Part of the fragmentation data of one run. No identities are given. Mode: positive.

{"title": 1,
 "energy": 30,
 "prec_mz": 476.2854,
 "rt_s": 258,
 "peakList": [[53.869, 54], [54.565, 47], [70.244, 51], [73.801, 61], [75.220, 55], [88.112, 71], [123.117, 100], [202.108, 93]]}

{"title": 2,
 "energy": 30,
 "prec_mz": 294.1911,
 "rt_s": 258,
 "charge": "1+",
 "peakList": [[59.904, 96], [89.616, 85], [158.499, 93], [167.107, 100], [223.585, 89]]}

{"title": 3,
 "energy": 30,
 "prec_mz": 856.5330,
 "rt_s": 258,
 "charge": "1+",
 "peakList": [[125.000, 2], [184.073, 100], [185.077, 3], [673.443, 2]]}

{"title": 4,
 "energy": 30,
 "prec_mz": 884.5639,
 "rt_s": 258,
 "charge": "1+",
 "peakList": [[125.000, 4], [184.073, 100], [185.077, 2], [701.477, 5], [884.569, 5]]}

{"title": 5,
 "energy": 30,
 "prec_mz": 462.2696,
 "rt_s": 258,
 "peakList": [[53.927, 45], [88.112, 100], [99.044, 50], [102.128, 74], [241.053, 38]]}

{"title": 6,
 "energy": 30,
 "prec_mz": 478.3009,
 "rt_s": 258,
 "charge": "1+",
 "peakList": [[59.060, 46], [88.112, 100], [102.129, 40], [245.277, 38], [306.318, 37]]}

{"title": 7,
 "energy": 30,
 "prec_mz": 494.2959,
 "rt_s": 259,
 "peakList": [[97.065, 100], [106.974, 69], [109.102, 87], [138.029, 77], [165.856, 84], [215.003, 64], [357.237, 84], [363.926, 71], [429.906, 81], [445.321, 69]]}

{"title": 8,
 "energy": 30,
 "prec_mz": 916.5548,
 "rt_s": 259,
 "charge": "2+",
 "peakList": [[184.073, 100], [184.171, 7], [194.157, 3], [202.107, 8], [228.306, 3], [285.178, 5], [285.876, 3], [443.076, 3], [517.867, 6], [598.299, 5], [599.305, 5], [617.907, 6], [618.406, 8], [825.288, 3], [910.715, 3], [916.555, 19], [990.717, 4], [1089.428, 3], [1162.294, 3]]}

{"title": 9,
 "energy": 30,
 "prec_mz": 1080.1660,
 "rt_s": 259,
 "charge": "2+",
 "peakList": [[166.159, 21], [184.169, 54], [185.173, 7], [202.108, 21], [216.123, 47], [284.184, 10], [285.180, 24], [298.201, 19], [360.167, 8], [367.258, 12], [385.271, 12], [429.226, 8], [467.342, 8], [485.287, 10], [499.305, 8], [832.028, 11], [930.077, 11], [973.104, 8], [1080.177, 100], [1694.000, 8], [1862.155, 7], [1863.140, 9]]}

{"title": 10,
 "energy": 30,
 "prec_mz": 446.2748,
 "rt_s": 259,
 "peakList": [[59.060, 26], [88.112, 100], [221.421, 28]]}

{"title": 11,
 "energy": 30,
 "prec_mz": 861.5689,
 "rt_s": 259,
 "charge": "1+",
 "peakList": [[184.073, 100], [185.077, 7], [186.079, 3], [679.444, 7]]}

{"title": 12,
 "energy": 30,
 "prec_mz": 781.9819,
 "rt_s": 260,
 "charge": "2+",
 "peakList": [[166.159, 21], [184.073, 55], [202.107, 32], [216.123, 94], [284.185, 16], [284.683, 19], [285.182, 28], [298.201, 47], [325.723, 14], [391.744, 23], [485.285, 17], [499.302, 20], [533.333, 29], [574.372, 26], [581.378, 14], [674.922, 32], [675.423, 22], [699.406, 15], [781.982, 100], [982.584, 20], [1265.764, 26], [1266.764, 15]]}

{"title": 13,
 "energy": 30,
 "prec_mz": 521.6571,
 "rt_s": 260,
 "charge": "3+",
 "peakList": [[202.108, 57], [216.123, 100], [217.401, 19], [245.149, 24], [250.153, 21], [284.186, 38], [284.684, 79], [285.185, 37], [346.199, 18], [391.745, 34], [392.243, 22], [450.286, 56], [450.617, 46], [450.954, 44], [481.565, 16], [485.285, 50], [521.658, 45], [528.326, 24], [633.385, 27], [699.404, 39], [727.122, 17]]}

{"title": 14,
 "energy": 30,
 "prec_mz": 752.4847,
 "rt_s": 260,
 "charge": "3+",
 "peakList": [[166.159, 13], [184.073, 93], [202.108, 31], [216.123, 35], [284.186, 11], [285.183, 13], [312.715, 24], [313.214, 10], [325.722, 9], [341.243, 11], [485.291, 18], [541.347, 11], [567.367, 8], [595.893, 9], [614.076, 8], [680.776, 8], [681.115, 11], [752.485, 100], [824.531, 8], [979.130, 9], [979.633, 11], [1107.705, 7]]}

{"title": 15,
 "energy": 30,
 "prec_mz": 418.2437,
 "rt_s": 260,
 "peakList": [[59.060, 57], [61.988, 46], [74.096, 51], [88.112, 100], [93.001, 51], [280.042, 53]]}

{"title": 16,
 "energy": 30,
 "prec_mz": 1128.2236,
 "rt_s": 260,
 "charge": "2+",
 "peakList": [[166.159, 30], [202.108, 18], [216.123, 28], [284.185, 8], [285.179, 13], [298.201, 18], [341.243, 11], [367.259, 8], [423.321, 16], [485.286, 9], [499.300, 9], [567.367, 7], [581.379, 8], [624.424, 10], [706.501, 16], [768.464, 7], [782.479, 7], [999.639, 7], [1062.202, 7], [1128.222, 100], [1548.946, 8], [1958.270, 8]]}

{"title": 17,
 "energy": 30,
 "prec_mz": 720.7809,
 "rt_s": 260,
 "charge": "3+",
 "peakList": [[184.073, 100], [184.171, 8], [185.077, 10], [202.108, 18], [216.123, 29], [245.672, 7], [284.186, 8], [285.180, 14], [298.200, 8], [334.730, 7], [356.707, 8], [367.261, 10], [375.767, 10], [426.271, 11], [476.319, 10], [485.278, 7], [533.334, 6], [561.447, 8], [649.410, 22], [649.745, 16], [720.781, 91], [853.472, 7]]}

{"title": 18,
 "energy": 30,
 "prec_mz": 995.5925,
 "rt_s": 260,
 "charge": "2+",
 "peakList": [[166.159, 21], [202.107, 18], [216.123, 100], [217.127, 10], [284.186, 12], [284.684, 10], [285.182, 17], [298.200, 36], [367.259, 10], [429.222, 8], [485.287, 11], [499.299, 20], [581.383, 13], [782.477, 9], [787.984, 12], [888.534, 15], [889.031, 14], [995.595, 70], [1409.809, 11], [1692.999, 17], [1693.979, 21], [1694.974, 8]]}

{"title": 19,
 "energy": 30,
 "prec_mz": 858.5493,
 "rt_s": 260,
 "peakList": [[125.000, 3], [184.073, 100], [185.077, 3]]}

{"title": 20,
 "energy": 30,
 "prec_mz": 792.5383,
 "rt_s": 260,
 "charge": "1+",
 "peakList": [[86.096, 3], [184.073, 100]]}

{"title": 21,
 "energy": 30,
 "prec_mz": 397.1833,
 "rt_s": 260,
 "peakList": [[59.060, 85], [98.121, 91], [137.135, 100], [275.858, 77]]}

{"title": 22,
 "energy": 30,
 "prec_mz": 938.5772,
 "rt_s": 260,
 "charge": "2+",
 "peakList": [[166.159, 24], [184.074, 69], [202.108, 23], [216.123, 52], [246.134, 47], [285.181, 27], [298.202, 32], [313.216, 15], [328.214, 45], [367.261, 26], [391.744, 21], [485.285, 21], [529.321, 20], [938.565, 100], [1596.594, 19]]}

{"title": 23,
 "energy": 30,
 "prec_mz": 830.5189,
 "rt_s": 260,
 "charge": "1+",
 "peakList": [[102.091, 2], [123.117, 2], [184.073, 100], [185.076, 3]]}

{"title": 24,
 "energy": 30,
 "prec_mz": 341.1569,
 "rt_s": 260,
 "peakList": [[67.979, 54], [330.732, 59], [341.152, 100]]}

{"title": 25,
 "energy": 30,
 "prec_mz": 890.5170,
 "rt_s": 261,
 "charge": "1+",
 "peakList": [[124.999, 3], [184.073, 100], [185.076, 2], [640.372, 2], [707.479, 2]]}

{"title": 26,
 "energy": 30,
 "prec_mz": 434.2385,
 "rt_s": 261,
 "peakList": [[88.112, 100], [99.044, 47], [143.121, 45], [198.134, 42], [210.867, 40], [236.904, 51], [306.832, 43]]}

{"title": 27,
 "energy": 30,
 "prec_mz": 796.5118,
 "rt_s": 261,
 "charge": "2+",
 "peakList": [[166.159, 3], [184.073, 100], [778.519, 11], [779.022, 8], [796.512, 6]]}

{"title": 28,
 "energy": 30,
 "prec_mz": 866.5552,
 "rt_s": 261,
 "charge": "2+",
 "peakList": [[184.073, 100], [184.170, 4], [202.108, 2], [216.123, 4], [659.442, 3], [683.463, 9], [807.453, 3], [848.538, 3], [866.552, 22], [1285.713, 2]]}

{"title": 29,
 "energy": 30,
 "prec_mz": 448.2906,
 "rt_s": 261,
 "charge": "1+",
 "peakList": [[67.644, 22], [78.394, 19], [88.112, 100], [94.180, 19], [97.065, 26], [130.195, 18], [251.310, 20]]}

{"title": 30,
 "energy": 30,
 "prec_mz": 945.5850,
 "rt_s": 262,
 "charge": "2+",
 "peakList": [[166.159, 22], [184.074, 22], [202.106, 12], [216.123, 88], [260.150, 12], [284.184, 21], [285.182, 14], [298.202, 25], [367.264, 11], [413.756, 18], [499.299, 14], [543.329, 12], [697.445, 11], [838.520, 22], [839.031, 18], [945.586, 100], [1309.815, 15], [1310.790, 11], [1592.981, 14], [1593.978, 24], [1594.929, 9], [1602.041, 9]]}

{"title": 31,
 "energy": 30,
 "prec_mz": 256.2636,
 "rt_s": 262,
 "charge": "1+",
 "peakList": [[56.911, 10], [66.985, 10], [147.856, 9], [256.263, 100]]}

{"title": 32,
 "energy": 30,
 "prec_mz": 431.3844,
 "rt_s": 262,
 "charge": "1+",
 "peakList": [[59.060, 99], [88.112, 100], [113.805, 70], [119.085, 70]]}

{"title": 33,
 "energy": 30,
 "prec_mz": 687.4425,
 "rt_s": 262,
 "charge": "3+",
 "peakList": [[166.160, 9], [184.073, 55], [202.108, 17], [216.124, 28], [275.297, 8], [370.797, 8], [426.775, 11], [485.286, 11], [548.855, 9], [554.273, 9], [616.066, 23], [687.440, 100], [786.031, 9], [868.543, 13], [1026.628, 10]]}

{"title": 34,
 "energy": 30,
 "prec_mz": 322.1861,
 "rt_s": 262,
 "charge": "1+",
 "peakList": [[94.252, 79], [103.537, 87], [111.080, 84], [119.918, 95], [182.589, 88], [257.746, 100]]}

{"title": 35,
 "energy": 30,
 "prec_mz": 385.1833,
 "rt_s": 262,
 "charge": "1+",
 "peakList": [[59.060, 98], [112.974, 100], [137.095, 95], [179.103, 82]]}

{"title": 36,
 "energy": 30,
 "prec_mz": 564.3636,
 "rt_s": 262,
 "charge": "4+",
 "peakList": [[173.081, 31], [184.073, 29], [202.105, 44], [216.123, 58], [261.490, 25], [284.188, 28], [284.684, 46], [292.738, 27], [312.715, 55], [391.746, 54], [397.933, 26], [511.084, 57], [511.332, 39], [564.366, 100], [567.365, 34], [653.083, 27], [696.454, 40], [962.571, 29], [1341.154, 28]]}

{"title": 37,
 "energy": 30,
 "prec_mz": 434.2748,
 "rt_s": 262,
 "peakList": [[88.112, 100], [97.065, 85], [101.060, 69], [123.116, 59], [165.875, 52]]}

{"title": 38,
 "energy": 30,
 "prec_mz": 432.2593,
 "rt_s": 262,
 "peakList": [[88.112, 100], [119.085, 57], [265.043, 28], [281.239, 31]]}

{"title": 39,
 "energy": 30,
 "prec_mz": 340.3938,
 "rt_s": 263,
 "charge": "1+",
 "peakList": [[88.112, 5], [287.156, 4], [340.394, 100]]}

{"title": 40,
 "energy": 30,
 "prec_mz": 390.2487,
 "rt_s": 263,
 "peakList": [[51.989, 33], [74.096, 35], [88.112, 89], [123.080, 36], [149.024, 100], [184.073, 60]]}

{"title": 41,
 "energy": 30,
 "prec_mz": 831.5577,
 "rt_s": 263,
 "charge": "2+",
 "peakList": [[184.073, 100], [185.076, 8], [202.108, 2], [831.552, 10]]}

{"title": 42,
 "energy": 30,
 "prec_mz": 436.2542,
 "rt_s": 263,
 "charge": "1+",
 "peakList": [[59.330, 87], [60.724, 72], [70.656, 76], [73.479, 66], [124.297, 79], [225.784, 78], [247.253, 100], [433.838, 71]]}

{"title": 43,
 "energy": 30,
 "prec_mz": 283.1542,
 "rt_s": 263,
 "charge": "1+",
 "peakList": [[57.941, 87], [104.993, 71], [123.080, 86], [123.117, 82], [181.811, 86], [283.151, 100]]}

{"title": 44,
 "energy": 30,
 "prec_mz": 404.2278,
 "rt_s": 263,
 "peakList": [[82.472, 33], [88.112, 100], [97.064, 53], [125.571, 37], [137.096, 44], [137.222, 37]]}

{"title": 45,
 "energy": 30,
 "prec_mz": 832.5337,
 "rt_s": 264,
 "peakList": [[125.000, 2], [184.073, 100], [185.077, 5], [649.447, 3], [832.540, 2]]}

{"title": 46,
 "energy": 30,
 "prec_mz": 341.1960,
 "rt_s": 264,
 "peakList": [[59.060, 100], [123.080, 74], [209.077, 76]]}

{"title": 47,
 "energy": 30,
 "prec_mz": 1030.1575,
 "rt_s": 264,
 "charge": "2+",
 "peakList": [[166.160, 30], [184.169, 57], [202.108, 16], [216.123, 46], [217.127, 9], [260.148, 9], [284.186, 10], [285.182, 23], [298.200, 22], [302.198, 12], [385.269, 19], [639.927, 7], [850.341, 9], [880.056, 9], [980.116, 14], [1030.162, 100], [1478.933, 11], [1592.974, 11], [1877.150, 11]]}

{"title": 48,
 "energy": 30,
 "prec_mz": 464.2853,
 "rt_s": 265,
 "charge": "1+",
 "peakList": [[85.028, 92], [97.065, 88], [102.128, 100], [108.040, 78], [329.273, 90], [445.015, 88]]}

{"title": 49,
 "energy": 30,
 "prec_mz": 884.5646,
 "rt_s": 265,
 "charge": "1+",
 "peakList": [[125.001, 3], [184.073, 100], [701.476, 2], [838.522, 5], [884.572, 5]]}

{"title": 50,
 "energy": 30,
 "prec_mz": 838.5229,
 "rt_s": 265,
 "peakList": [[125.000, 2], [184.073, 100], [185.076, 5], [655.432, 4], [838.526, 3]]}

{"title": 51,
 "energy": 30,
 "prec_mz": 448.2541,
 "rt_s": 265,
 "peakList": [[59.060, 25], [88.112, 100], [102.128, 27], [113.059, 31]]}

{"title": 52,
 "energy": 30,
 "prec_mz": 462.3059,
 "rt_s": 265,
 "peakList": [[88.112, 100], [97.065, 37], [99.044, 38], [102.128, 36], [113.885, 33], [210.170, 32], [250.829, 27]]}

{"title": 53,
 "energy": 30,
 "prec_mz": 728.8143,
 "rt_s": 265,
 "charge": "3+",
 "peakList": [[184.073, 100], [185.077, 7], [202.107, 9], [334.727, 4], [375.767, 4], [385.273, 6], [476.319, 13], [476.817, 7], [485.289, 6], [567.361, 4], [617.906, 5], [618.413, 5], [628.419, 7], [728.814, 39], [850.545, 4], [868.557, 8], [1001.144, 12], [1001.635, 10], [1002.139, 5], [1151.723, 6], [1152.740, 7], [1434.931, 4]]}

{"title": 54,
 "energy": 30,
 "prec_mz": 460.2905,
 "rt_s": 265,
 "peakList": [[64.083, 38], [88.112, 86], [102.128, 74], [115.996, 38], [119.085, 100], [135.081, 37], [267.260, 42], [390.374, 42]]}

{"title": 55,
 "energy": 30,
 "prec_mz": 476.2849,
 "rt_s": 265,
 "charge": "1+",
 "peakList": [[73.010, 92], [99.044, 90], [334.724, 100]]}

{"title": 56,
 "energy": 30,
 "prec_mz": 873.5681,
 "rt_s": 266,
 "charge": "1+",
 "peakList": [[184.073, 100], [185.077, 4], [691.461, 2], [786.491, 10]]}

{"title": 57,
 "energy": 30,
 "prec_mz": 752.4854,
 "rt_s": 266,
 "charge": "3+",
 "peakList": [[184.073, 100], [312.717, 2], [752.485, 19]]}

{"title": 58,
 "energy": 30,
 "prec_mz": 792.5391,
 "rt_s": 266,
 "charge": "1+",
 "peakList": [[86.096, 3], [125.000, 2], [184.073, 100]]}

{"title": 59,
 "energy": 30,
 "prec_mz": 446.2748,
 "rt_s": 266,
 "peakList": [[59.060, 36], [88.112, 100], [175.819, 37], [273.824, 33], [349.193, 34]]}

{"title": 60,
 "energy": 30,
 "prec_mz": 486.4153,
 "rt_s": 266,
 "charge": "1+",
 "peakList": [[59.060, 42], [62.590, 30], [83.274, 31], [87.153, 29], [88.112, 100], [94.440, 33], [102.760, 27], [149.876, 32], [270.568, 32], [356.522, 30]]}

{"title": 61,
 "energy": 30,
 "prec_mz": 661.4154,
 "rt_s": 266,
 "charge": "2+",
 "peakList": [[150.139, 21], [153.771, 19], [184.073, 96], [198.072, 22], [216.123, 51], [257.275, 22], [258.171, 47], [284.682, 39], [298.201, 24], [432.783, 28], [437.465, 22], [475.869, 20], [520.409, 47], [533.330, 22], [554.358, 28], [557.331, 25], [661.416, 100], [704.032, 22], [949.162, 27], [982.564, 23], [1163.431, 21]]}

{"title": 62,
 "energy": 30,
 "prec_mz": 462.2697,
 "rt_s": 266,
 "peakList": [[88.112, 100], [89.927, 41], [97.065, 78], [99.043, 45], [135.879, 33], [153.973, 36]]}

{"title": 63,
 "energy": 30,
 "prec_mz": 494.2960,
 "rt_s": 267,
 "peakList": [[57.013, 89], [67.409, 86], [182.968, 100]]}

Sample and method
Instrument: Thermo Orbitrap ID-X Tribrid
Sample: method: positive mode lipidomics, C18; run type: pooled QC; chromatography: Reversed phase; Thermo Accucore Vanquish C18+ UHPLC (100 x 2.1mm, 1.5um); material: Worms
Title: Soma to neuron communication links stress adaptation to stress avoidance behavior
